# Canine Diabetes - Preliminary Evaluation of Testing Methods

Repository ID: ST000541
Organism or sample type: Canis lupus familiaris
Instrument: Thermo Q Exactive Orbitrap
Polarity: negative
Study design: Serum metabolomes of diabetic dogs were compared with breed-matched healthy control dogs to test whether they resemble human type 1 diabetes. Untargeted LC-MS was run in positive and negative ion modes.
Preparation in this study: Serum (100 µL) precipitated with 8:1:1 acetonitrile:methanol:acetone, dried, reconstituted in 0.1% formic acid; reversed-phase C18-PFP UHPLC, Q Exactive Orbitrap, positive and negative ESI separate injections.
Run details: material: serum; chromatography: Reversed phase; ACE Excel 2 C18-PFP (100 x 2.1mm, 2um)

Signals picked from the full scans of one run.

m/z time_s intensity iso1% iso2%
159.067 685 8.7e4 - -
401.183 685 8.5e4 - -
832.333 685 7.9e4 26 -
345.156 685 7.4e4 - -
362.100 686 1.9e5 - -
410.054 686 1.5e5 - -
98.995 686 7.3e4 - -
360.111 686 1.3e5 20 -
877.362 686 8.5e4 31 -
193.058 686 7.6e4 - -
315.181 686 2.6e5 17 -
145.052 687 2.2e5 - -
130.041 687 1.8e5 - -
401.111 687 1.4e5 - -
149.047 687 8.1e4 - -
349.140 687 4.5e5 19 -
107.036 687 3.0e5 - -
163.063 687 1.8e5 - -
148.052 687 1.0e5 - -
107.044 687 8.9e4 - -
113.036 687 7.5e4 - -
142.066 687 5.4e5 11 -
186.056 687 4.9e5 12 -
399.122 687 2.1e5 22 -
363.091 687 2.0e5 24 -
130.066 687 1.1e5 - -
955.385 687 7.9e4 51 -
339.112 687 6.2e5 19 36
433.093 687 4.5e5 21 -
439.110 687 4.1e5 19 -
449.065 687 1.8e5 19 41
388.113 687 1.2e5 - -
429.006 687 9.7e4 21 77
501.081 687 9.4e4 - -
691.231 687 8.9e4 41 -
361.094 688 6.3e5 - -
164.836 688 1.4e5 - -
306.143 688 1.1e5 - -
697.246 688 7.9e4 - -
126.881 688 7.8e4 - -
172.868 688 8.4e4 - -
164.957 689 7.4e4 - -
178.949 690 7.5e4 - -
92.025 690 2.8e5 - -
248.980 690 3.5e5 5 -
294.986 690 1.5e5 - -
335.223 690 7.5e4 23 -
243.160 690 3.8e5 15 -
164.927 691 3.4e5 - -
166.924 691 1.2e5 - -
387.286 691 1.3e5 23 -
146.939 693 4.8e5 2 -
258.916 693 8.8e4 - -
180.973 694 3.6e5 - -
242.943 694 3.6e5 6 -
513.245 694 7.6e4 27 -
201.150 694 8.0e4 14 -
310.931 694 8.7e4 - -
102.957 695 5.0e5 - -
180.103 697 3.6e5 11 -
251.093 698 7.8e4 - -
197.963 699 1.0e5 - -
253.144 699 1.5e5 15 -
255.160 700 1.3e5 15 -
180.900 700 1.2e5 - -
397.221 700 3.4e5 - -
365.210 700 1.4e5 - -
331.250 702 1.1e5 20 -
584.357 702 3.1e5 31 6
107.044 704 1.2e5 - -
132.057 704 8.4e4 - -
121.052 704 8.2e4 - -
604.325 704 1.0e5 36 -
445.296 705 4.7e5 32 6
311.186 707 2.0e5 18 -
110.036 707 1.8e5 - -
107.025 707 8.6e4 - -
88.988 707 2.0e5 - -
193.087 707 9.1e4 11 -
325.202 709 1.0e5 23 -
187.134 710 7.8e4 - -
376.226 710 1.4e5 18 -
88.988 711 1.8e5 - -
207.139 712 1.6e5 14 -
248.960 712 1.8e5 - -
201.991 712 1.5e5 - -
331.249 713 1.2e5 22 -
170.944 714 7.9e4 - -
307.155 714 1.2e5 19 -
239.165 714 1.8e5 16 -
119.947 714 1.5e5 - -
257.176 717 1.9e5 16 -
314.161 717 1.9e5 17 -
88.988 717 1.6e5 - -
240.088 717 1.1e5 - -
309.171 721 4.3e5 19 -
148.052 721 9.1e4 - -
157.052 721 7.5e4 - -
214.087 723 1.3e5 17 -
88.988 724 1.4e5 - -
